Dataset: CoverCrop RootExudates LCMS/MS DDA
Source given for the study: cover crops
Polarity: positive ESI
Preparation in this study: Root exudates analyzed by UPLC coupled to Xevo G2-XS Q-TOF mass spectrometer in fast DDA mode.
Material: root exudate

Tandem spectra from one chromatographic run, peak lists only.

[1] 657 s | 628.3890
# m/z|Height
73.0627|0.43
288.1556|1.00
296.2320|0.37
301.0817|0.41
306.1057|0.35
512.1978|0.55
540.2830|0.45
568.3592|0.56
605.0016|0.52
619.4037|0.62

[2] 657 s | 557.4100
# m/z|Height
196.1022|0.47
213.1273|0.40
217.1631|0.39
229.0421|0.43
258.8789|1.00
295.1781|0.43
380.2086|0.69
428.2590|0.39
469.9651|0.43
503.8227|0.58

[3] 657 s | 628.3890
# m/z|Height
89.0625|0.77
139.0760|1.00
284.1602|0.54
315.1795|0.51
322.2027|0.56
342.7873|0.61
397.7282|0.84
416.2728|0.47
540.2247|0.72
594.3057|0.49

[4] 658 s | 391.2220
# m/z|Height
121.0151|0.10
130.9823|0.16
130.9882|0.14
148.9925|1.00
166.9955|0.09
167.0167|0.11
292.0124|0.18
292.2863|0.10
333.2263|0.09
391.2275|0.13

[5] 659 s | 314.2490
# m/z|Height
174.0942|0.46
179.9974|0.42
203.1705|0.55
208.1231|0.48
209.0922|0.75
214.1605|0.42
230.1485|0.39
231.0795|0.87
231.1161|0.51
256.1256|1.00

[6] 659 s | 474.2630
# m/z|Height
149.0329|0.77
221.2289|0.81
223.1945|0.62
293.2446|0.62
310.3392|0.94
313.1993|0.62
316.1660|0.92
389.2053|0.77
392.2101|0.64
429.3590|1.00

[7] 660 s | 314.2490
# m/z|Height
81.0676|0.22
121.0639|0.24
134.0733|0.52
202.1324|0.23
203.1594|0.32
215.1464|0.23
228.0967|0.27
232.1668|0.39
235.1190|0.39
314.2465|1.00

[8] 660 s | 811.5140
# m/z|Height
102.0743|0.07
155.0653|0.06
586.2812|0.07
628.9288|0.08
730.1085|0.06
770.3532|0.07
771.3576|0.07
793.3026|0.10
793.4061|0.06
811.5258|1.00

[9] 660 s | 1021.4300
# m/z|Height
296.2332|0.08
476.9807|0.06
555.3619|0.06
573.2968|0.11
724.0024|0.15
805.9304|0.30
935.2210|0.08
960.4611|0.07
1013.0798|0.06
1021.4223|1.00

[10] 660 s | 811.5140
# m/z|Height
120.0864|0.04
312.7568|0.04
340.1951|0.05
492.3015|0.04
545.2640|0.05
692.2753|0.04
706.2097|0.04
731.5183|0.08
796.6746|0.04
811.5153|1.00

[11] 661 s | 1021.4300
# m/z|Height
217.1445|0.28
764.0519|0.24
771.3302|0.69
777.3215|0.20
807.3334|0.22
863.7700|1.00
871.4584|0.20
878.6028|0.19
907.1870|0.28
946.5026|0.23

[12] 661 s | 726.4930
# m/z|Height
164.0079|0.42
386.1877|0.53
390.2327|0.39
563.5120|0.52
585.4777|0.42
585.5060|0.62
654.3802|0.31
665.5073|0.33
683.4579|1.00
706.7347|0.39

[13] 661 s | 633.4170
# m/z|Height
242.1459|0.77
382.2987|0.57
385.7222|0.53
420.0872|0.60
422.2083|0.79
565.2064|1.00
568.3354|0.53
569.8626|0.92
592.3085|0.72
623.3204|0.53

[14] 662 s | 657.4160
# m/z|Height
133.0822|0.83
133.0885|0.53
181.1304|0.39
305.2446|0.68
391.2748|0.41
459.2833|1.00
504.1152|0.43
521.3470|0.62
532.2679|0.46
539.3809|0.46

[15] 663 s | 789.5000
# m/z|Height
175.1059|0.06
350.2564|0.06
429.2671|0.07
463.1519|0.09
577.6348|0.06
642.0854|0.08
699.3632|0.08
728.2900|0.06
750.3225|0.06
789.5099|1.00

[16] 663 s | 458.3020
# m/z|Height
311.2077|0.16
331.2204|0.11
333.2866|0.15
356.2413|0.11
367.2674|1.00
385.3232|0.10
440.2929|0.12
440.3066|0.22
440.3211|0.15
441.3257|0.27

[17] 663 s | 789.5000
# m/z|Height
133.0878|0.07
161.1440|0.06
205.9977|0.07
237.1899|0.05
249.2098|0.06
427.2415|0.11
441.2781|0.06
651.3082|0.05
773.5546|0.09
789.5016|1.00

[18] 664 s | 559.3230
# m/z|Height
87.0511|0.10
89.0657|0.11
247.0596|0.42
251.9873|0.15
266.0009|0.39
280.0104|0.15
297.0382|0.11
432.1721|0.10
478.1649|0.16
559.3312|1.00

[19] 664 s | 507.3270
# m/z|Height
112.1125|0.08
124.0743|0.08
224.9455|0.42
407.4439|0.08
422.2338|1.00
423.2399|0.08
466.2219|0.69
467.2129|0.07
467.2361|0.14
507.3195|0.13

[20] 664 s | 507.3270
# m/z|Height
101.1216|0.16
191.1134|0.15
224.9444|0.60
224.9572|0.22
422.2296|1.00
422.2876|0.13
423.2337|0.59
466.2071|0.23
466.2197|0.70
466.2401|0.29

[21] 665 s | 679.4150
# m/z|Height
106.0043|0.53
217.1733|0.78
290.0853|0.53
384.2892|0.73
418.8753|0.53
421.2270|0.53
505.1677|0.84
516.1827|0.60
522.2307|0.69
624.1379|1.00

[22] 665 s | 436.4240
# m/z|Height
83.0947|0.13
145.0768|0.05
151.1505|0.07
153.1082|0.09
335.1160|0.06
350.2438|0.06
354.3756|1.00
376.2786|0.05
395.2527|0.09
401.3077|0.09

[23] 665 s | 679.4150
# m/z|Height
258.0628|0.19
354.2796|0.15
388.2497|0.16
416.1547|0.19
417.2817|0.17
461.2477|0.15
595.3088|0.14
618.3514|0.21
661.8139|0.16
679.4160|1.00

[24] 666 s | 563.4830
# m/z|Height
121.1012|1.00
207.1470|0.79
283.2891|0.54
326.2030|0.79
361.1929|0.59
441.8032|0.78
519.4114|0.50
523.2681|0.49
546.4324|0.91
563.4898|0.49

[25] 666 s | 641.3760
# m/z|Height
136.9728|0.39
413.2982|0.33
417.9409|0.42
419.3330|0.33
460.1176|1.00
507.2671|0.38
557.3843|0.75
579.3638|0.34
596.5348|0.33
601.2626|0.57

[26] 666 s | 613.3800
# m/z|Height
89.0568|0.50
133.0867|0.45
333.2394|0.35
364.2217|0.53
415.2556|0.92
415.2756|0.43
480.1566|0.36
480.2659|0.85
554.4465|0.44
613.3710|1.00

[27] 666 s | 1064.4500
# m/z|Height
559.5269|0.05
883.3649|0.05
888.8071|0.04
912.1201|0.04
1022.8770|0.16
1025.0282|0.06
1027.1866|0.05
1047.5951|0.04
1059.4781|0.06
1064.4398|1.00

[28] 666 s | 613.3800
# m/z|Height
89.0615|1.00
133.0878|0.40
198.1496|0.42
205.0942|0.86
331.2274|0.85
381.3633|0.50
444.2126|0.43
470.2349|0.54
572.3118|0.51
577.3964|0.48

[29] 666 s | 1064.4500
# m/z|Height
541.3188|0.10
615.1264|0.27
646.2222|0.19
834.4424|0.21
855.8572|0.11
1024.6434|0.11
1029.6594|0.10
1031.9907|0.13
1058.4320|0.16
1064.4440|1.00

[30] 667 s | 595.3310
# m/z|Height
221.2260|0.14
227.1391|0.22
341.2595|0.21
349.1776|0.23
425.8444|0.16
447.2645|0.13
523.3760|0.13
550.4257|0.37
556.1470|0.14
595.3310|1.00
